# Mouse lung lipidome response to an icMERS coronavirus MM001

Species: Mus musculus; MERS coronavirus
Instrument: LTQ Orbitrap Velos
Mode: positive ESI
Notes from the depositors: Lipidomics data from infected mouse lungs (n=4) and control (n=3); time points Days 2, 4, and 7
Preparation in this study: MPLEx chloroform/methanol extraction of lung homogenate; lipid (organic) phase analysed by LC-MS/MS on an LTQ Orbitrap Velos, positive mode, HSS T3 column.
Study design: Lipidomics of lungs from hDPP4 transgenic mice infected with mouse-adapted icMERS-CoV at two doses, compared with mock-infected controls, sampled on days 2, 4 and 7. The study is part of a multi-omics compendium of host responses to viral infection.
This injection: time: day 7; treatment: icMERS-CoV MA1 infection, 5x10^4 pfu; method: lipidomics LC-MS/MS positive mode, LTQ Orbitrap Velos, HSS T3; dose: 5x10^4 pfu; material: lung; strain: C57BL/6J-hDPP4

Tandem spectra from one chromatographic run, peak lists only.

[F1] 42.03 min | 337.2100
tall: [319.2456]
medium: [277.2495	279.1605	295.1799]
short: [123.0408	137.0372	169.1233	177.1671	237.2753	238.2011	249.2079	263.3115	291.3188	293.1160	294.2120	309.2071	310.9899	320.3223]

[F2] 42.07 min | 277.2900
tall: [259.3014]
medium: [149.1177	203.1220	221.2122	249.2177]
short: [153.1224	181.1585	183.1974	193.1379	195.2019	201.1685	204.8032	207.2390	213.1559	217.2156	231.2744	250.2019	261.0456]

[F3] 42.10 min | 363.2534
tall: [247.1973]
medium: [99.0728	149.0016	265.1207	345.3776]
short: [237.3013	289.1931	301.1824	303.2388	304.2406	305.2607	307.2532	317.2233	319.2378	321.2475	327.3112	346.1923	347.3298]

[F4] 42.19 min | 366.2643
tall: [284.2947]
medium: [321.2979	348.2173]
short: [109.1008	109.8785	126.8864	129.9112	133.0961	133.9916	141.8760	205.0683	216.9649	324.8510	330.2049	338.6802]

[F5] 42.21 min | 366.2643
tall: [348.3740	349.3829]
medium: [306.2664	308.8757	322.6516]
short: [123.0162	149.0970	175.1842	238.1898	244.1877	263.3001	266.3337	279.3470	284.7263	296.3339	307.2000	340.3475	357.7831]

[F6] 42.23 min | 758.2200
tall: [184.0731]
medium: [149.0447	221.0840	281.0510	299.0617	341.0180	359.0280]
short: [124.9998	147.0657	167.0553	225.0426	239.0943	285.0093	344.9772	355.0698	415.0362	429.0905	755.7122]

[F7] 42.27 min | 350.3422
tall: [332.2720	333.3561]
medium: [251.1786	266.0888	290.2466	305.3433]
short: [86.1047	148.9042	182.2129	195.1670	248.0989	275.1490	291.3062	294.2650	306.2385	308.3704	314.2800	315.3046]

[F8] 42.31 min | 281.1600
tall: [207.1277	263.3057]
medium: [205.1005	206.1276]
short: [106.0038	125.1293	137.0562	139.1588	149.0884	150.0661	151.1078	167.1875	169.0309	179.1996	208.1676	211.2251	236.1197	251.7584]

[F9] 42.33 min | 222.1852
tall: [205.2260	207.0711]
medium: [119.1595	137.9634	149.1739	166.1552	178.1798	181.1935	187.0077	214.2268]
short: [98.0794	123.1341	141.1744	168.0519	177.1724	179.0963]

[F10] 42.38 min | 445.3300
tall: [429.1762]
medium: [139.0688	141.0792	289.2505	307.1759	427.3583	428.5195	436.7578]
short: [149.0544	287.2863	341.0503	360.3858	361.1397	385.0672	385.8138	387.3755	410.5060	437.4009]

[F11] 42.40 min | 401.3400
tall: [383.4058]
medium: [283.3495	365.4409	384.2461]
short: [201.2227	217.1855	257.2098	275.1533	301.1304	312.3254	329.2300	341.1317	343.2418	355.3828	356.3240	357.2992	366.3491	385.2151]

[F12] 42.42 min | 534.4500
tall: [516.5375	517.4751]
medium: [474.5757	475.3705	498.8563	518.4756	525.7298]
short: [279.1635	327.1174	415.7079	432.7614	449.2416	471.2188	472.3263	476.3714	477.1292	489.9148	526.4119]

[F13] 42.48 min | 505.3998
tall: [487.5704	505.3960]
medium: [445.3680	497.1075]
short: [283.1594	357.3218	414.2657	420.1078	431.2952	443.0587	446.3546	447.2989	461.2652	462.4282	470.3928	475.6700	488.4910	489.1450]

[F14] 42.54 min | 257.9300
tall: [240.2664	241.2063]
medium: [213.0339	216.2343]
short: [72.0546	125.1437	141.1725	172.1888	178.2058	182.8505	197.1215	199.1577	220.1969	223.2457	225.1485	227.2769	237.2776	239.2962]

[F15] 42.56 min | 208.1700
tall: [148.0878	149.1198	166.1159	190.0435	191.1725]
medium: [149.9116	152.1980	165.1248	167.0632]
short: [133.9556	159.0956	162.1666	168.0885	172.0781	172.9243	181.1591	192.1753]

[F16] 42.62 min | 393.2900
tall: [148.9679	280.1908	281.1671	375.3061]
medium: [113.0801	150.0047	151.0298	263.2136	357.3284	376.2747]
short: [155.0629	167.1099	168.0927	262.3271	279.2711	333.2668	347.3877	349.2774]

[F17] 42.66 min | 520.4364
tall: [503.3922]
medium: [502.4825]
short: [264.0781	434.9578	443.4828	448.4160	457.2405	458.3380	459.5023	460.4443	462.2636	463.3797	475.5747	476.9702	485.4627	491.3558	493.0306	504.4117]

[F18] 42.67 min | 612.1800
tall: [355.0697	357.0675]
medium: [149.0448	221.0840	285.0093	287.0065	356.0704]
short: [222.0844	223.0797	239.0952	281.0515	283.0479	286.0096	299.0607	301.0597	402.9843	417.0361	420.9929]

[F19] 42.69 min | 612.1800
tall: [355.1469	357.1802]
medium: [356.1669]
short: [221.2014	222.1368	281.2547	283.0858	371.2351	372.2935	373.1727	417.2216	527.0864	552.5096	554.3879	568.1036	579.3326	594.5842	595.4271]

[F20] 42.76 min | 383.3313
tall: [365.3821]
medium: [163.1859	323.2843	366.4100]
short: [109.1355	137.0470	157.0147	161.1765	209.2555	211.2237	239.2284	261.3147	322.3336	324.3015	325.2104	338.3757	347.3641	355.4040]

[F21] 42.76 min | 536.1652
tall: [149.0448	281.0511	299.0617]
medium: [344.9761	359.0280	415.0368]
short: [147.0655	167.0553	193.0496	221.0841	223.0633	225.0423	239.0947	326.9662	341.0179	417.8557	476.8722	503.1097]

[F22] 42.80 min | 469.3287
tall: [451.3077]
medium: [329.2325	385.1532	409.2619	410.3854	411.4004	425.0796	452.4662	461.0771]
short: [330.2205	337.3504	339.3566	367.0306	380.4660	381.4369	383.2295	384.1592	433.4220]

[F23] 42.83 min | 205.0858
tall: [120.0929	177.1256	205.0879]

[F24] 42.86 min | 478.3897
tall: [419.8521]
medium: [167.9934	304.9038	311.3139	322.9150	360.8404	366.1927]
short: [106.9131	189.9715	240.8409	263.9015	311.9301	358.1473	360.7267	365.1826]

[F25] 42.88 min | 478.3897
tall: [433.3581]
medium: [460.3053	461.3078]
short: [350.2776	367.3312	390.3532	396.2783	404.4106	416.0777	418.3656	419.3536	420.3614	431.9052	434.2925	435.3264	443.3547	469.3868	472.1409]

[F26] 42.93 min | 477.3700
tall: [459.3409	460.3569]
medium: [310.3607	417.3423]
short: [255.0945	285.2700	319.3766	357.1676	365.3093	371.0784	393.1037	403.3755	419.2039	431.3693	432.4303	433.4453	434.3553	442.1974]

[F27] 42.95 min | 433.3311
tall: [98.9842]
medium: [210.9498]
short: [134.0033	149.0206	151.8992	164.8978	208.9528	212.9446	313.2019]

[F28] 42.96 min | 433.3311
tall: [320.9494	322.9668]
short: [99.1159	209.0759	211.0545	213.0469	275.2658	289.2771	319.0508	322.0015	323.9371	343.1580	415.3032]

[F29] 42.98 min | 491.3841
tall: [473.3825	474.3978]
medium: [431.3528	433.4545	446.4161	447.8906	482.9065]
short: [323.3810	370.9315	395.8811	403.3049	407.2088	415.4805	417.4301	430.2758	445.6921	455.4836	483.6920]

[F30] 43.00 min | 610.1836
tall: [221.0841	285.0097	355.0699]
medium: [149.0449	239.0949	281.0513	299.0618	344.9765	400.9842	418.9951]
short: [167.0554	225.0430	266.9989	268.9791	283.2632	326.9656	359.0265	415.0372]
